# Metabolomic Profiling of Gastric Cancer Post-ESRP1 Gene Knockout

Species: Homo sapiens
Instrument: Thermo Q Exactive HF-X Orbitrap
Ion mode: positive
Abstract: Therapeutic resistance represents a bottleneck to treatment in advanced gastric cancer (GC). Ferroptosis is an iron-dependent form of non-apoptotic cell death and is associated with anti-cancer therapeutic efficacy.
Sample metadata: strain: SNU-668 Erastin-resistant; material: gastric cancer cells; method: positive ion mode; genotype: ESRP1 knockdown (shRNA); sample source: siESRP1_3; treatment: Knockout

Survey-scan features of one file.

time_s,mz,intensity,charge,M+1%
80,209.1261,1.0e6,-,-
80,112.0508,9.6e5,-,-
80,347.1917,9.4e5,-,-
80,273.1732,8.8e5,-,-
80,327.0588,8.7e5,-,-
80,446.2235,8.6e5,-,-
80,229.1544,8.5e5,-,-
80,159.1128,8.1e5,-,-
80,340.1973,8.0e5,-,-
80,253.1566,7.9e5,-,-
80,537.1680,9.7e6,1,24
80,559.1501,7.9e6,1,26
80,88.0761,6.5e6,-,-
80,310.1754,5.9e6,1,18
80,575.1240,4.8e6,1,21
80,268.1035,3.5e6,-,-
80,375.1868,2.1e6,-,-
80,136.0618,2.0e6,-,-
80,110.0351,1.9e6,-,-
80,316.1860,1.5e6,-,-
80,144.0655,1.4e6,-,-
80,304.1497,1.3e6,-,-
80,334.1601,1.3e6,-,-
80,337.0622,1.3e6,-,-
80,173.0782,1.3e6,-,-
80,384.1872,1.2e6,-,-
80,370.0514,1.2e6,-,-
80,214.6341,1.1e6,-,-
80,653.1103,1.0e6,-,-
80,318.1654,1.0e6,-,-
80,223.6338,9.9e5,-,-
80,432.2265,9.8e5,-,-
80,220.0634,9.0e5,-,-
80,322.0541,8.8e5,-,-
80,326.1816,8.5e5,-,-
80,246.1444,8.2e5,-,-
80,201.1231,7.8e5,-,-
81,102.0916,6.2e6,-,-
81,103.0545,1.7e6,-,-
82,137.0593,1.9e6,-,-
82,79.0759,1.9e6,-,-
82,464.0806,1.8e6,-,-
82,119.0856,3.6e6,-,-
83,82.0656,9.3e6,-,-
83,105.0035,4.8e6,-,-
84,125.1122,1.2e7,-,-
84,114.0735,7.2e6,-,-
85,116.0708,1.1e7,-,-
85,132.0767,5.8e6,-,-
85,147.0501,5.0e6,-,-
85,253.1179,1.4e6,-,-
85,83.0860,3.4e6,1,12
86,103.1120,9.2e6,-,-
86,164.0738,2.6e6,-,-
86,401.2135,8.8e5,-,-
86,96.9221,8.2e5,-,-
86,88.0761,6.6e6,-,-
87,149.0476,8.0e5,-,-
87,114.0735,6.9e6,-,-
88,97.0651,2.1e6,-,-
88,217.1542,1.9e6,-,-
88,110.0089,4.5e6,-,-
88,99.0444,7.7e5,-,-
89,88.0761,6.6e6,-,-
89,119.0856,3.8e6,-,-
89,128.0193,1.1e7,-,-
89,122.1257,2.4e6,-,-
90,82.0656,1.0e7,-,-
90,110.0089,5.0e6,-,-
91,184.9694,1.2e6,-,-
92,128.0193,1.2e7,-,-
92,103.0545,7.0e6,-,-
92,88.0761,6.3e6,-,-
92,153.0405,5.5e6,1,5
92,323.0381,2.3e6,-,-
92,134.0447,1.2e6,-,-
92,480.2554,1.1e6,1,26
93,103.1120,1.0e7,1,7
93,307.0641,1.8e6,-,-
93,121.0649,5.9e6,-,-
93,106.0732,4.3e6,-,-
93,177.0242,2.6e6,-,-
93,285.0823,2.4e6,-,-
94,88.0761,6.6e6,-,-
94,132.0767,3.8e6,-,-
94,98.0682,1.4e6,-,-
94,103.0545,9.8e6,-,-
94,135.0740,1.6e6,-,-
94,171.1604,1.1e6,-,-
95,98.9845,6.1e6,-,-
95,132.0767,3.7e6,-,-
95,271.0741,3.3e6,-,-
95,297.1075,2.0e6,1,17
95,171.0749,2.0e6,-,-
95,120.0559,1.0e6,-,-
95,88.9907,8.0e5,-,-
96,106.0733,8.8e6,-,-
96,131.0490,4.0e6,-,-
96,159.0137,2.6e6,1,21
96,105.0669,2.0e6,-,-
96,171.1083,3.2e6,-,-
96,171.1583,2.7e6,-,-
96,81.0703,2.7e6,-,-
96,172.1140,1.4e6,-,-
97,166.0747,2.5e6,-,-
97,139.1117,1.4e6,-,-
97,95.0495,7.8e6,1,10
97,108.0858,4.1e6,-,-
97,189.0970,3.8e6,-,-
97,127.0390,1.8e6,-,-
97,149.0477,1.3e6,-,-
97,136.0802,1.2e6,-,-
97,165.0607,1.2e6,-,-
97,99.0743,1.0e6,-,-
97,98.1016,8.8e5,-,-
97,231.0550,8.3e5,-,-
98,106.0733,1.1e7,1,9
98,112.0807,4.3e6,-,-
98,135.0742,4.2e6,-,-
98,166.1275,2.6e6,-,-
98,172.1144,2.3e6,-,-
98,84.9601,1.5e6,-,-
98,153.0847,1.4e6,-,-
98,123.0997,1.3e6,-,-
98,134.0680,1.3e6,-,-
98,215.0813,9.8e5,-,-
98,75.0445,8.3e5,-,-
98,98.0683,2.9e6,-,-
98,105.0671,2.6e6,-,-
98,97.0621,2.2e6,-,-
98,125.1174,1.8e6,-,-
98,125.0865,1.7e6,-,-
98,239.0922,1.5e6,-,-
98,307.1555,1.2e6,-,-
98,135.0804,9.9e5,-,-
98,227.0161,9.5e5,-,-
98,336.1959,9.0e5,-,-
99,170.1112,1.1e7,-,-
99,110.0089,6.5e6,-,-
99,193.0994,6.4e6,1,13
99,209.0732,2.8e6,-,-
99,111.0744,2.1e6,-,-
99,77.0393,1.6e6,-,-
99,445.1190,1.2e6,-,-
99,183.0803,5.3e6,-,-
99,86.9931,5.0e6,-,-
99,159.9690,1.1e6,-,-
99,153.1272,1.0e6,-,-
99,137.1324,9.5e5,-,-
100,121.0648,8.5e6,-,-
100,94.0735,1.4e6,-,-
100,371.1004,1.3e6,-,-
100,87.9939,1.1e6,-,-
100,82.0656,1.0e7,-,-
100,107.0494,1.0e7,-,-
100,145.0494,3.0e6,-,-
100,87.0445,9.6e5,-,-
100,217.1794,7.8e5,-,-
100,131.0491,1.1e7,1,11
100,147.0501,6.9e6,-,-
100,93.0702,3.7e6,-,-
100,167.0830,3.4e6,-,-
100,154.0909,3.2e6,-,-
100,171.1580,2.5e6,-,-
100,163.1116,2.4e6,-,-
100,123.0139,1.2e6,-,-
100,121.0866,1.1e6,-,-
100,143.9966,8.1e5,-,-
101,91.0546,9.1e6,1,11
101,204.0418,4.1e6,-,-
101,79.0547,2.4e6,-,-
101,102.0467,2.4e6,-,-
101,113.0599,9.5e5,-,-
101,283.2819,8.7e5,-,-
101,151.0752,8.1e5,-,-
101,119.0730,2.6e6,-,-
101,249.1844,1.9e6,-,-
101,210.0499,1.8e6,-,-
101,129.0396,1.7e6,-,-
101,331.1644,7.9e5,-,-
102,118.0652,2.3e6,-,-
102,145.1222,1.4e6,-,-
102,355.0691,9.2e5,-,-
102,148.0755,8.4e5,-,-
102,149.0596,8.3e6,1,10
102,91.0578,7.4e6,-,-
102,166.0487,4.4e6,1,13
102,168.0930,2.6e6,-,-
102,234.0607,2.6e6,-,-
102,121.0779,1.9e6,-,-
102,156.9746,1.0e6,-,-
102,226.0235,9.8e5,-,-
103,188.0680,1.1e7,1,16
103,121.0649,8.4e6,1,12
103,166.0927,6.0e6,-,-
103,163.0751,2.6e6,-,-
103,199.1690,2.2e6,-,-
103,302.1240,1.8e6,-,-
103,280.1618,1.0e6,-,-
103,148.0508,9.5e5,-,-
